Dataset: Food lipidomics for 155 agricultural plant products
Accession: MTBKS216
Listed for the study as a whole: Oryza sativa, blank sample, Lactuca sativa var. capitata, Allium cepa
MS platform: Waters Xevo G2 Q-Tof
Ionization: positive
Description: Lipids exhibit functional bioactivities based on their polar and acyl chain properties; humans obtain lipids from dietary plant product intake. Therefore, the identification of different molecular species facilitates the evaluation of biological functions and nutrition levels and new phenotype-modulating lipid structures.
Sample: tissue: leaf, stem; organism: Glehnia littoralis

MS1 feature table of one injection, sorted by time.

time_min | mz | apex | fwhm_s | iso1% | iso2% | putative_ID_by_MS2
6.30 | 842.662 | 8.9e3 | 6 | 56 | - |
6.32 | 870.693 | 8.2e3 | 17 | 59 | - |
6.32 | 965.781 | 2.4e3 | 6 | - | - |
6.33 | 981.774 | 4.4e3 | 9 | 59 | 28 |
6.34 | 928.763 | 3.8e3 | 6 | 79 | 17 |
6.34 | 586.592 | 3.6e3 | 4 | - | - |
6.35 | 609.540 | 2.5e3 | 14 | 40 | - |
6.37 | 747.605 | 1.1e4 | 7 | 66 | - |
6.40 | 648.606 | 2.8e4 | 6 | 50 | 12 |
6.40 | 782.641 | 2.8e4 | 7 | 69 | 20 |
6.40 | 739.476 | 4.7e3 | 4 | - | - |
6.40 | 630.594 | 3.7e3 | 6 | - | - |
6.40 | 613.562 | 3.7e3 | 8 | - | - |
6.42 | 846.711 | 2.8e3 | 7 | 48 | 23 |
6.44 | 912.763 | 2.6e3 | 8 | 59 | - |
6.47 | 553.437 | 1.3e4 | 20 | 36 | 8 |
6.47 | 552.431 | 6.9e3 | 16 | - | - |
6.49 | 750.625 | 2.4e3 | 9 | - | - |
6.51 | 590.551 | 3.1e3 | 5 | 42 | - |
6.51 | 1032.845 | 2.5e3 | 4 | 86 | 34 |
6.52 | 1026.830 | 2.5e3 | 6 | - | - |
6.52 | 646.590 | 2.3e3 | 5 | 62 | - |
6.52 | 782.642 | 1.5e4 | 10 | - | - |
6.52 | 856.683 | 2.5e3 | 8 | 50 | - |
6.52 | 858.711 | 2.5e3 | 6 | 63 | - |
6.53 | 784.655 | 6.3e3 | 6 | 32 | 15 |
6.53 | 873.517 | 4.4e3 | 7 | - | - |
6.53 | 749.620 | 4.3e3 | 14 | - | - |
6.54 | 780.626 | 7.1e3 | 8 | 54 | - |
6.54 | 1025.839 | 4.2e3 | 13 | - | - |
6.54 | 871.511 | 3.9e3 | 2 | 50 | - |
6.54 | 765.615 | 3.7e3 | 5 | - | - |
6.55 | 694.633 | 6.0e3 | 5 | - | - |
6.56 | 981.781 | 2.8e3 | 3 | 56 | - |
6.58 | 695.635 | 2.7e3 | 2 | - | - |
6.59 | 983.809 | 2.5e3 | 7 | - | - |
6.61 | 982.822 | 3.3e3 | 15 | - | - |
6.63 | 738.639 | 2.4e3 | 4 | 52 | - |
6.65 | 860.731 | 8.2e3 | 5 | 52 | 22 |
6.67 | 947.768 | 2.7e3 | 8 | 65 | 23 |
6.70 | 716.669 | 2.0e5 | 6 | 58 | 17 |
6.70 | 681.631 | 1.6e4 | 6 | 47 | 14 |
6.70 | 698.658 | 1.4e4 | 6 | 64 | 21 |
6.70 | 720.595 | 2.7e3 | 7 | - | - |
6.73 | 805.540 | 1.2e4 | 14 | - | - |
6.73 | 808.546 | 6.5e3 | 8 | - | - |
6.73 | 758.711 | 3.0e3 | 6 | 57 | - |
6.75 | 850.615 | 5.4e3 | 7 | 73 | 22 |
6.76 | 1464.992 | 4.3e3 | 10 | 96 | - |
6.80 | 888.708 | 1.2e4 | 5 | 61 | 20 |
6.80 | 708.648 | 4.5e3 | 6 | 38 | 12 |
6.81 | 807.541 | 1.3e4 | 13 | 47 | 15 |
6.81 | 862.691 | 9.6e3 | 5 | 64 | - |
6.81 | 806.543 | 6.6e3 | 13 | - | - |
6.83 | 722.605 | 1.1e4 | 5 | 32 | 11 |
6.83 | 750.626 | 3.0e3 | 10 | 37 | - |
6.86 | 695.612 | 2.9e3 | 14 | 49 | 36 |
6.86 | 758.558 | 2.2e3 | 6 | 40 | - |
6.89 | 714.651 | 7.9e3 | 5 | 47 | - |
6.89 | 690.614 | 2.4e3 | 5 | - | - |
6.91 | 864.629 | 2.8e4 | 5 | 65 | 24 |
6.93 | 586.554 | 2.3e3 | 6 | - | - |
6.94 | 672.587 | 4.8e3 | 4 | 63 | - |
6.95 | 747.604 | 1.1e4 | 10 | - | - |
6.95 | 975.811 | 6.2e3 | 8 | 72 | - |
6.95 | 1052.874 | 3.7e3 | 5 | - | - |
6.95 | 1051.872 | 3.5e3 | 6 | - | - |
6.97 | 975.817 | 5.1e3 | 8 | 88 | - |
6.97 | 1449.972 | 4.4e3 | 8 | 69 | 30 |
6.99 | 1467.003 | 1.7e4 | 8 | 96 | 45 |
7.00 | 1010.848 | 1.3e4 | 12 | 69 | 32 |
7.00 | 1052.884 | 3.7e3 | 11 | - | - |
7.03 | 654.653 | 3.0e3 | 6 | - | - |
7.03 | 677.602 | 2.8e3 | 23 | - | - |
7.03 | 659.591 | 2.7e3 | 7 | - | - |
7.03 | 723.666 | 2.3e3 | 7 | - | - |
7.06 | 766.646 | 3.9e4 | 6 | 58 | - |
7.06 | 748.610 | 8.8e3 | 13 | - | - |
7.06 | 855.517 | 7.7e3 | 7 | 52 | - |
7.06 | 676.619 | 4.2e3 | 8 | - | - |
7.06 | 806.723 | 2.3e3 | 6 | - | - |
7.08 | 749.617 | 8.7e3 | 9 | - | - |
7.10 | 864.704 | 2.4e4 | 6 | 63 | 20 | TG 52:8, C55H90O6 [M+NH4]+
7.12 | 698.585 | 6.9e3 | 7 | 50 | - |
7.12 | 1030.819 | 6.1e3 | 12 | 76 | - |
7.12 | 780.634 | 4.2e3 | 7 | - | - |
7.14 | 768.661 | 5.8e4 | 7 | 52 | 19 | C53H86NO2+
7.14 | 857.529 | 1.1e4 | 12 | - | - |
7.14 | 859.534 | 1.1e4 | 7 | 55 | 8 |
7.14 | 806.734 | 4.4e3 | 12 | - | - |
7.14 | 745.588 | 3.7e3 | 14 | - | - |
7.14 | 982.814 | 3.6e3 | 15 | 46 | - |
7.14 | 716.668 | 2.3e3 | 6 | - | - |
7.14 | 771.693 | 2.2e3 | 12 | 52 | - |
7.17 | 750.628 | 1.3e4 | 6 | - | - |
7.17 | 751.634 | 1.2e4 | 7 | 36 | - |
7.17 | 932.763 | 4.9e3 | 8 | 55 | 20 |
7.19 | 890.721 | 6.6e4 | 6 | 70 | 20 |
7.19 | 931.747 | 5.2e3 | 6 | 94 | - |
7.19 | 543.493 | 4.0e3 | 11 | 51 | - |
7.21 | 543.489 | 4.5e3 | 12 | 46 | - |
7.23 | 980.807 | 8.1e3 | 15 | 75 | - |
7.25 | 594.476 | 2.6e3 | 12 | - | - |
7.25 | 698.606 | 5.8e3 | 4 | 53 | - |
7.26 | 896.783 | 4.9e3 | 6 | - | - |
7.26 | 878.724 | 3.0e3 | 5 | 66 | - |
7.26 | 878.707 | 2.4e3 | 7 | - | - |
7.26 | 699.616 | 2.7e3 | 6 | - | - |
7.27 | 535.429 | 2.8e3 | 5 | - | - |
7.27 | 653.404 | 7.5e3 | 6 | 43 | 8 |
7.28 | 562.534 | 2.5e3 | 4 | 40 | - |
7.28 | 652.404 | 3.4e3 | 5 | - | - |
7.29 | 651.404 | 7.5e3 | 5 | 44 | - |
7.29 | 897.787 | 3.4e3 | 7 | 36 | - |
7.33 | 1016.850 | 2.9e3 | 6 | - | - |
7.33 | 841.706 | 2.7e3 | 8 | - | - |
7.35 | 866.721 | 2.4e4 | 7 | 64 | 21 | TG 52:7, C55H92O6 [M+NH4]+
7.35 | 840.709 | 4.2e3 | 7 | 60 | - |
7.37 | 784.730 | 7.5e4 | 7 | 52 | 18 |
7.37 | 700.621 | 1.4e4 | 7 | 49 | - |
7.37 | 875.605 | 5.9e3 | 6 | - | - |
7.37 | 873.601 | 4.9e3 | 9 | - | - |
7.37 | 741.647 | 4.0e3 | 5 | - | - |
7.37 | 749.694 | 3.6e3 | 4 | 45 | - |
7.37 | 847.771 | 2.8e3 | 19 | - | - |
7.37 | 846.770 | 2.8e3 | 10 | - | - |
7.37 | 876.598 | 2.2e3 | 4 | - | - |
7.39 | 612.557 | 3.0e3 | 17 | - | - |
7.41 | 1024.834 | 8.1e3 | 14 | 68 | 35 |
7.45 | 892.736 | 3.1e5 | 7 | 63 | 22 | TG 54:8, C57H94O6 [M+NH4]+
7.45 | 933.763 | 2.1e4 | 7 | 92 | - | C59H101N2O6+
7.45 | 920.767 | 5.7e3 | 11 | 39 | 17 |
7.45 | 897.691 | 4.7e3 | 9 | 69 | - |
7.45 | 962.781 | 3.0e3 | 5 | 59 | 34 |
7.45 | 966.828 | 2.8e3 | 10 | - | - |
7.48 | 896.767 | 4.9e3 | 11 | - | - |
7.48 | 1022.842 | 2.4e3 | 15 | 64 | - |
7.51 | 854.725 | 6.9e3 | 9 | 62 | - |
7.53 | 745.591 | 1.2e4 | 13 | 59 | - |
7.53 | 880.736 | 1.0e4 | 6 | 62 | - | C56H98NO6+
7.53 | 973.800 | 7.6e3 | 9 | 64 | - |
7.56 | 1008.836 | 4.3e4 | 15 | 74 | 32 |
7.56 | 916.799 | 6.0e3 | 13 | 71 | - |
7.59 | 1049.863 | 6.1e3 | 11 | 102 | - |
7.61 | 842.719 | 1.1e4 | 7 | 51 | - |
7.63 | 890.793 | 5.5e3 | 10 | 76 | - |
7.63 | 273.256 | 3.5e3 | 6 | - | - |
7.63 | 764.626 | 3.1e3 | 10 | 53 | - |
7.66 | 868.736 | 6.1e4 | 8 | 59 | 18 | TG 52:6, C55H94O6 [M+NH4]+
7.66 | 536.435 | 3.6e4 | 23 | - | - |
7.66 | 537.440 | 2.6e4 | 17 | 25 | - |
7.66 | 726.634 | 4.2e3 | 7 | - | - |
7.66 | 654.613 | 3.8e3 | 12 | - | - |
7.66 | 581.434 | 2.6e3 | 9 | 34 | - |
7.69 | 894.750 | 6.2e5 | 8 | 61 | 19 |
7.69 | 936.785 | 2.8e4 | 8 | - | - |
7.69 | 535.430 | 2.3e3 | 23 | - | - |
7.73 | 935.779 | 2.6e4 | 13 | - | - |
7.73 | 899.713 | 5.1e3 | 8 | 55 | - |
7.76 | 856.735 | 2.9e4 | 8 | 59 | - | C54H98NO6+
7.76 | 611.553 | 1.5e4 | 17 | - | - |
7.76 | 874.797 | 1.5e4 | 23 | 60 | 23 |
7.76 | 930.811 | 5.4e3 | 8 | 75 | - |
7.76 | 629.563 | 4.5e3 | 6 | 34 | - |
7.80 | 880.714 | 1.1e5 | 8 | 67 | - |
7.80 | 882.737 | 5.1e4 | 8 | 43 | - |
7.80 | 994.856 | 1.5e4 | 10 | 78 | - |
7.80 | 921.743 | 1.2e4 | 6 | - | - |
7.80 | 863.689 | 1.1e4 | 8 | 66 | - |
7.80 | 728.651 | 7.9e3 | 10 | - | - |
7.80 | 971.589 | 2.5e3 | 12 | - | - |
7.80 | 916.823 | 2.3e3 | 24 | - | - |
7.83 | 766.646 | 1.1e6 | 7 | 57 | 17 |
7.83 | 749.620 | 2.9e4 | 7 | 68 | 20 |
7.83 | 855.517 | 2.1e4 | 9 | 60 | 108 |
7.83 | 844.736 | 1.8e4 | 13 | 60 | 28 |
7.87 | 808.687 | 7.2e3 | 9 | - | - |
7.87 | 747.602 | 3.1e3 | 9 | - | - |
7.87 | 273.257 | 2.3e3 | 7 | - | - |
7.91 | 908.764 | 7.1e3 | 11 | - | - |
7.91 | 1016.831 | 6.4e3 | 14 | - | - |
7.91 | 915.822 | 5.0e3 | 11 | - | - |
7.91 | 916.838 | 3.4e3 | 24 | - | - |
7.91 | 1017.848 | 3.3e3 | 7 | - | - |
7.91 | 680.619 | 2.7e3 | 12 | - | - |
7.94 | 870.750 | 2.8e5 | 8 | 61 | 20 | C55H100NO6+
7.94 | 911.779 | 1.4e4 | 6 | 92 | - |
7.94 | 1036.868 | 6.4e3 | 16 | 72 | 38 |
7.94 | 1037.864 | 3.8e3 | 24 | 64 | - |
7.98 | 896.766 | 9.7e5 | 8 | 60 | 19 | TG 54:6, C57H98O6 [M+NH4]+
7.98 | 937.793 | 4.0e4 | 8 | 88 | - | C59H105N2O6+
7.98 | 924.795 | 7.6e3 | 9 | 75 | - |
7.98 | 1012.849 | 6.1e3 | 8 | 70 | - |
7.98 | 901.725 | 5.8e3 | 10 | - | - |
7.98 | 1026.858 | 2.6e3 | 10 | - | - |
7.98 | 917.695 | 2.4e3 | 10 | - | - |
8.01 | 966.821 | 6.6e3 | 21 | 61 | - |
8.01 | 944.819 | 2.8e3 | 10 | 77 | - |
8.04 | 858.750 | 4.5e4 | 7 | 62 | 19 | TG 51:4, C54H96O6 [M+NH4]+
8.04 | 832.734 | 4.8e3 | 9 | - | - |
